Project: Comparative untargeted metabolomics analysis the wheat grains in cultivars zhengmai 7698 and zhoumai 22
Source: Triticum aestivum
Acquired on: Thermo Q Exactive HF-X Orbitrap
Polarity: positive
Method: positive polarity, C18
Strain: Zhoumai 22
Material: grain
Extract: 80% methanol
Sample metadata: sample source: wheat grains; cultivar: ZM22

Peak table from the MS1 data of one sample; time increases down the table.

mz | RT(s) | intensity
703.3870 | 542 | 1.7e7
584.2266 | 543 | 6.4e6
400.3650 | 543 | 4.3e6
671.3608 | 543 | 3.8e6
516.2392 | 544 | 1.5e7
528.3059 | 544 | 1.3e7
506.3246 | 544 | 7.6e6
297.2398 | 544 | 6.3e6
341.2660 | 544 | 6.0e6
547.2339 | 544 | 3.9e6
553.2509 | 544 | 2.2e7
407.1448 | 544 | 6.0e6
611.3908 | 544 | 5.6e6
1120.7195 | 544 | 3.8e6
531.2693 | 545 | 2.8e7
421.3437 | 545 | 2.7e7
313.2735 | 545 | 1.1e7
163.0131 | 545 | 9.6e6
335.2555 | 545 | 9.5e6
793.5582 | 545 | 3.8e6
544.3392 | 545 | 3.8e6
476.2744 | 545 | 2.6e7
745.4771 | 545 | 1.9e7
454.2924 | 545 | 1.3e7
603.3343 | 545 | 1.0e7
820.5238 | 545 | 9.0e6
566.3212 | 545 | 5.8e6
802.0434 | 545 | 5.3e6
625.2624 | 545 | 3.8e6
747.4920 | 546 | 7.4e6
451.3541 | 546 | 7.1e6
498.2564 | 546 | 6.6e6
782.6359 | 546 | 6.5e6
934.5082 | 546 | 4.3e6
399.3619 | 546 | 1.4e7
940.5259 | 546 | 8.6e6
498.3789 | 546 | 7.4e6
437.2872 | 546 | 7.3e6
333.2398 | 546 | 6.7e6
1196.3375 | 546 | 6.0e6
445.2323 | 546 | 4.9e6
793.4964 | 546 | 4.2e6
794.0605 | 546 | 3.9e6
806.0589 | 547 | 1.3e7
805.0522 | 547 | 1.3e7
295.2243 | 547 | 1.1e7
866.5212 | 547 | 1.1e7
317.2064 | 547 | 5.2e6
441.3357 | 547 | 4.2e6
804.4621 | 548 | 6.3e6
499.1279 | 548 | 4.2e6
1008.5127 | 548 | 3.9e6
104.1073 | 549 | 1.9e7
515.3188 | 549 | 1.5e7
294.2402 | 549 | 3.8e6
271.6580 | 549 | 1.1e7
740.2666 | 549 | 6.8e6
509.3079 | 549 | 6.8e6
408.2409 | 549 | 6.4e6
299.1980 | 549 | 5.5e6
678.2965 | 550 | 2.5e7
670.4274 | 550 | 2.2e7
626.2737 | 550 | 1.7e7
1391.8711 | 550 | 9.5e6
288.6520 | 550 | 9.1e6
221.6278 | 550 | 7.7e6
619.4390 | 550 | 6.5e6
607.3005 | 550 | 6.0e6
967.0955 | 550 | 5.7e6
1064.2165 | 550 | 5.7e6
869.9744 | 550 | 5.6e6
663.4651 | 550 | 5.1e6
564.3035 | 550 | 5.0e6
521.2968 | 550 | 4.9e6
543.2847 | 550 | 4.6e6
704.4216 | 550 | 4.5e6
681.4183 | 550 | 4.3e6
1001.0889 | 550 | 4.1e6
801.9873 | 551 | 2.8e7
558.2953 | 551 | 2.5e7
673.4358 | 551 | 1.8e7
933.1015 | 551 | 1.6e7
746.2834 | 551 | 1.4e7
531.3241 | 551 | 1.0e7
835.9809 | 551 | 1.0e7
1062.1554 | 551 | 9.9e6
1197.6282 | 551 | 7.5e6
1130.1437 | 551 | 6.6e6
542.8204 | 551 | 5.8e6
903.9692 | 551 | 5.2e6
832.9727 | 551 | 5.0e6
520.1235 | 551 | 4.4e6
600.2796 | 551 | 4.1e6
117.9588 | 551 | 3.8e6
550.3037 | 551 | 2.8e7
104.1073 | 551 | 2.0e7
798.9783 | 551 | 1.7e7
503.3324 | 551 | 6.3e6
1192.7682 | 551 | 5.7e6
542.0904 | 551 | 5.5e6
1058.6432 | 551 | 5.3e6
441.2871 | 551 | 4.8e6
1227.7668 | 551 | 4.4e6
115.5165 | 551 | 4.0e6
559.1310 | 552 | 1.6e7
1095.6459 | 552 | 6.0e6
930.0936 | 552 | 6.0e6
1280.9217 | 552 | 5.4e6
588.3143 | 552 | 5.1e6
221.6316 | 552 | 8.7e6
461.2036 | 552 | 8.6e6
502.3288 | 553 | 2.5e7
280.2259 | 553 | 1.1e7
221.6245 | 553 | 8.4e6
411.7870 | 553 | 6.9e6
542.4103 | 553 | 6.8e6
520.4235 | 553 | 6.7e6
124.9998 | 553 | 4.5e6
606.2970 | 553 | 4.0e6
277.2156 | 553 | 7.9e6
411.2862 | 553 | 7.0e6
374.2666 | 553 | 7.0e6
280.3457 | 553 | 6.6e6
302.1601 | 553 | 6.0e6
311.2564 | 553 | 4.8e6
443.3342 | 554 | 1.5e7
419.7767 | 554 | 1.5e7
387.2505 | 554 | 1.4e7
558.9029 | 554 | 1.2e7
380.2646 | 554 | 6.4e6
321.1798 | 554 | 3.9e6
109.1014 | 555 | 1.5e7
619.2851 | 555 | 1.5e7
128.1070 | 555 | 1.4e7
575.4125 | 555 | 7.9e6
488.3632 | 555 | 4.1e6
801.5402 | 555 | 1.3e7
302.1843 | 555 | 1.1e7
641.2670 | 555 | 1.1e7
782.5024 | 555 | 8.6e6
802.0439 | 555 | 6.0e6
814.2709 | 555 | 5.8e6
119.0857 | 556 | 1.8e7
550.3896 | 556 | 1.1e7
397.3099 | 556 | 9.9e6
263.2533 | 556 | 9.7e6
419.2907 | 556 | 6.3e6
1027.5804 | 556 | 5.1e6
643.4716 | 557 | 2.6e7
302.2916 | 557 | 2.3e7
302.3175 | 557 | 1.1e7
280.3053 | 557 | 1.1e7
356.2871 | 557 | 6.3e6
438.2205 | 557 | 3.9e6
443.3503 | 557 | 3.8e6
302.1906 | 557 | 1.3e7
439.8683 | 557 | 9.4e6
439.2366 | 557 | 8.9e6
445.2532 | 557 | 6.9e6
366.2216 | 557 | 5.0e6
148.1200 | 557 | 3.9e6
302.2770 | 557 | 2.5e7
336.7467 | 557 | 1.3e7
280.2917 | 557 | 1.1e7
351.2208 | 557 | 5.2e6
800.5358 | 558 | 2.8e7
114.0916 | 558 | 1.6e7
292.2626 | 558 | 1.3e7
615.4979 | 558 | 1.2e7
153.1273 | 558 | 8.9e6
616.5023 | 558 | 8.5e6
300.9624 | 558 | 7.9e6
283.2725 | 558 | 7.6e6
247.2334 | 558 | 7.4e6
213.2045 | 558 | 6.2e6
570.5041 | 558 | 6.2e6
628.4975 | 558 | 6.0e6
196.2060 | 558 | 5.1e6
197.1733 | 558 | 3.7e6
302.1434 | 559 | 1.9e7
302.3358 | 559 | 1.8e7
302.3002 | 559 | 1.7e7
487.3605 | 559 | 1.3e7
433.2322 | 559 | 1.2e7
177.1638 | 559 | 1.0e7
531.3863 | 559 | 9.6e6
303.6508 | 559 | 5.6e6
140.1069 | 559 | 5.0e6
123.0805 | 559 | 4.8e6
436.2825 | 559 | 4.6e6
117.0700 | 559 | 4.3e6
205.1954 | 559 | 4.2e6
133.1012 | 559 | 2.7e7
109.1014 | 559 | 2.7e7
163.1481 | 559 | 2.6e7
498.2565 | 559 | 2.5e7
149.1325 | 559 | 2.3e7
238.2165 | 559 | 2.3e7
119.0857 | 559 | 2.3e7
105.0702 | 559 | 1.4e7
